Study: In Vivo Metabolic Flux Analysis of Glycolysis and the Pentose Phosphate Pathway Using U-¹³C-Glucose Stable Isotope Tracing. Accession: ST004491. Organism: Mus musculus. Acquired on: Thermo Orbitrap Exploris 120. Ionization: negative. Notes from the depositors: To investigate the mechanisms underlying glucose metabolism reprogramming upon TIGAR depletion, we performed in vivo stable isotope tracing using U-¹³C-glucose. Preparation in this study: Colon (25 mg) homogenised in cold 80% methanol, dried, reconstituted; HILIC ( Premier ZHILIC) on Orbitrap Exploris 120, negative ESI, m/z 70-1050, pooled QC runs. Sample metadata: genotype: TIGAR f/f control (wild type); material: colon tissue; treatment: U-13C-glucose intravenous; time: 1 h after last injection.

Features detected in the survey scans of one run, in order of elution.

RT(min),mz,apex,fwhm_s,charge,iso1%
3.25,176.8591,3.8e5,2,-,-
3.25,359.1248,3.7e5,4,1,26
3.25,152.8837,3.6e5,2,-,-
3.25,150.8867,3.1e5,2,-,-
3.25,234.8023,3.1e5,2,-,-
3.25,87.0087,2.9e5,3,-,-
3.25,201.0709,2.6e5,10,-,-
3.25,197.0316,2.3e5,2,-,-
3.25,238.9128,2.1e5,5,-,-
3.25,300.7489,2.0e5,2,-,-
3.25,160.9355,2.0e5,2,-,-
3.25,226.8162,2.0e5,2,-,-
3.25,222.0998,1.8e5,2,-,-
3.25,302.7461,1.7e5,2,-,-
3.25,202.0788,1.3e6,4,1,16
3.25,180.8596,9.6e5,10,-,-
3.25,178.8588,7.1e5,10,-,-
3.25,203.0866,6.9e5,4,-,-
3.25,170.8296,5.5e5,3,-,-
3.25,142.9986,5.0e5,3,-,-
3.25,195.9059,4.9e5,2,-,-
3.25,179.8601,4.4e5,9,-,-
3.25,112.0517,4.2e5,5,-,-
3.25,177.9031,3.8e5,3,-,-
3.25,455.0849,2.6e5,3,-,-
3.25,176.8952,2.3e5,2,-,-
3.25,255.8221,2.2e5,2,-,-
3.25,257.8191,2.2e5,2,-,-
3.25,180.8559,2.1e5,10,-,-
3.25,192.9114,1.9e5,2,-,-
3.25,289.0696,1.9e5,2,-,-
3.25,212.8393,1.8e5,2,-,-
3.25,308.1252,1.8e5,2,-,-
3.26,174.8609,7.0e5,5,-,-
3.26,350.1092,7.0e5,4,1,26
3.26,160.8420,5.9e5,2,-,-
3.26,110.8990,3.0e5,10,-,-
3.26,152.9366,2.5e5,3,-,-
3.26,179.8571,2.5e5,10,-,-
3.26,120.0316,2.3e5,42,-,-
3.26,219.8454,2.1e5,3,-,-
3.26,116.9286,9.8e5,3,-,-
3.26,219.0455,2.9e5,3,-,-
3.26,345.1779,2.7e5,2,-,-
3.27,217.0484,7.0e5,3,-,-
3.27,181.0718,2.6e5,4,-,-
3.27,404.1328,2.0e5,3,-,-
3.27,394.9903,8.4e5,3,1,19
3.27,285.0455,3.7e5,2,-,-
3.27,325.1244,2.3e5,3,-,-
3.28,158.9391,8.5e5,3,-,-
3.28,837.3399,2.0e5,7,-,-
3.29,78.9590,5.1e5,3,-,-
3.29,396.9874,4.0e5,4,-,-
3.29,140.9759,3.5e5,7,-,-
3.30,142.9729,3.8e5,7,-,-
3.30,838.0060,2.6e5,4,-,-
3.31,216.9648,2.9e5,5,-,-
3.31,87.9726,2.0e5,7,-,-
3.31,198.9543,1.5e6,7,-,-
3.31,162.8394,5.3e5,2,-,-
3.31,99.9258,3.9e5,6,-,-
3.31,154.9474,3.7e5,9,-,-
3.31,319.0802,1.8e5,3,-,-
3.31,838.6712,1.7e5,3,-,-
3.31,197.9580,3.7e5,7,-,-
3.31,72.9431,2.0e5,8,-,-
3.31,193.9791,1.9e5,7,-,-
3.32,160.8420,5.9e5,8,-,-
3.32,195.9761,2.8e5,7,-,-
3.32,836.0089,2.1e5,4,2,56
3.33,257.9247,3.5e5,8,-,-
3.33,162.8449,2.2e5,1,-,-
3.33,155.9111,9.8e5,1,-,-
3.33,116.9286,9.2e5,2,-,-
3.33,146.0459,6.2e5,1,-,-
3.33,162.8394,5.0e5,3,-,-
3.33,199.9539,1.8e5,7,-,-
3.34,258.9210,1.2e6,8,-,-
3.34,275.9353,7.6e5,8,-,-
3.34,695.9983,1.7e5,4,-,-
3.34,92.0345,6.2e5,11,-,-
3.34,380.9051,2.2e5,8,-,-
3.35,116.9286,9.8e5,2,-,-
3.35,330.9188,4.3e5,7,-,-
3.35,338.9887,4.1e5,8,1,19
3.35,302.0552,3.9e5,4,-,-
3.35,278.9283,3.0e5,8,-,-
3.35,141.0670,2.2e5,3,-,-
3.35,78.9590,6.0e5,5,-,-
3.35,116.0354,3.2e5,4,-,-
3.35,70.9461,3.1e5,8,-,-
3.35,158.9391,8.7e5,5,-,-
3.35,277.9313,5.0e5,8,-,-
3.35,311.9120,2.7e5,5,-,-
3.35,259.9207,2.3e5,8,-,-
3.36,312.9083,9.5e5,8,1,28
3.36,297.0455,3.7e5,2,-,-
3.36,157.9082,1.5e6,3,-,-
3.36,129.8930,4.3e5,9,-,-
3.36,74.0247,3.3e5,5,-,-
3.36,216.9649,2.7e5,3,-,-
3.36,172.9579,2.3e5,9,-,-
3.36,178.0720,2.0e5,9,-,-
3.36,130.0874,1.8e5,19,-,-
3.36,114.9493,1.8e5,8,-,-
3.37,128.0354,1.5e6,7,-,-
3.37,132.9002,8.6e5,6,-,-
3.37,160.8426,5.1e5,2,-,-
3.37,115.0037,2.3e5,9,-,-
3.37,276.0573,1.8e5,10,-,-
3.37,96.9696,7.3e5,9,-,-
3.37,166.9838,4.2e5,10,-,-
3.37,148.8639,3.8e5,5,-,-
3.37,111.0088,3.5e5,10,-,-
3.37,149.0455,3.3e5,10,-,-
3.37,147.0299,2.0e5,9,-,-
3.37,316.8902,1.8e5,5,-,-
3.37,132.8679,1.7e5,7,-,-
3.38,306.0766,1.5e6,4,1,17
3.38,182.9300,1.1e6,1,-,-
3.38,146.8668,9.4e5,9,-,-
3.38,144.8697,8.1e5,9,-,-
3.38,402.1172,7.9e5,3,1,20
3.38,300.9680,4.7e5,4,-,-
3.38,241.0013,3.7e5,9,-,-
3.38,336.8984,3.5e5,5,1,29
3.38,343.0509,1.7e5,5,-,-
3.38,275.0540,1.4e6,10,-,-
3.38,137.8919,8.1e5,2,-,-
3.38,208.9346,7.4e5,3,-,-
3.38,96.9221,6.4e5,5,-,-
3.38,177.8600,6.3e5,2,-,-
3.38,195.9058,6.2e5,2,-,-
3.38,108.9020,4.5e5,9,-,-
3.38,87.0087,3.3e5,7,-,-
3.38,210.9316,3.2e5,4,-,-
3.38,176.8593,3.1e5,7,-,-
3.38,85.0295,2.9e5,6,-,-
3.38,176.8953,2.3e5,2,-,-
3.38,101.0244,2.2e5,6,-,-
3.38,377.0856,2.1e5,3,-,-
3.38,192.9114,2.0e5,2,-,-
3.38,221.8425,1.9e5,2,-,-
3.38,219.8454,1.8e5,4,-,-
3.38,446.1417,1.7e5,2,-,-
3.38,294.9935,1.7e5,2,-,-
3.39,132.9002,1.0e6,2,-,-
3.39,129.0194,9.3e5,3,-,-
3.39,239.0773,9.1e5,10,1,12
3.39,191.0197,8.3e5,10,1,16
3.39,198.8091,6.2e5,2,-,-
3.39,244.0938,5.9e5,2,1,13
3.39,159.9055,5.7e5,2,-,-
3.39,170.8296,5.4e5,4,-,-
3.39,272.8832,5.4e5,2,-,-
3.39,277.0510,5.2e5,6,1,12
3.39,210.8423,4.1e5,2,-,-
3.39,202.8033,4.1e5,3,-,-
3.39,133.0143,3.6e5,10,-,-
3.39,162.8451,3.4e5,2,-,-
3.39,150.8867,3.0e5,2,-,-
3.39,173.0567,2.9e5,2,-,-
3.39,196.0285,2.6e5,2,-,-
3.39,300.0395,2.6e5,5,-,-
3.39,160.9356,2.4e5,1,-,-
3.39,255.8222,1.9e5,2,-,-
3.39,504.2634,1.9e5,2,-,-
3.39,208.9858,1.8e5,7,-,-
3.39,102.0561,1.7e5,4,-,-
3.39,220.9710,1.7e5,9,-,-
3.39,224.8192,1.7e5,2,-,-
3.39,226.9964,1.4e6,4,1,8
3.39,82.9541,5.6e5,3,-,-
3.39,268.8009,5.4e5,2,-,-
3.39,92.0344,5.2e5,1,-,-
3.39,191.8583,4.7e5,1,-,-
3.39,144.8664,4.6e5,3,-,-
3.39,179.0561,4.5e5,4,-,-
3.39,270.7980,3.5e5,2,-,-
3.39,286.7719,3.4e5,2,-,-
3.39,284.7749,3.4e5,3,-,-
3.39,266.8039,3.1e5,2,-,-
3.39,71.0139,3.1e5,11,-,-
3.39,152.8837,2.9e5,3,-,-
3.39,208.8453,2.8e5,2,-,-
3.39,282.7779,2.7e5,2,-,-
3.39,236.7995,2.4e5,3,-,-
3.39,98.9491,2.2e5,6,-,-
3.39,117.9287,2.2e5,5,-,-
3.39,88.0404,2.2e5,21,-,-
3.39,212.8393,2.1e5,2,-,-
3.39,231.0986,2.1e5,2,-,-
3.39,174.8270,2.0e5,4,-,-
3.39,319.0802,2.0e5,4,-,-
3.39,226.8163,2.0e5,3,-,-
3.39,112.9880,1.9e5,3,-,-
3.39,84.9512,1.8e5,5,-,-
3.40,189.8614,1.0e6,2,-,-
3.40,143.8685,4.7e5,2,-,-
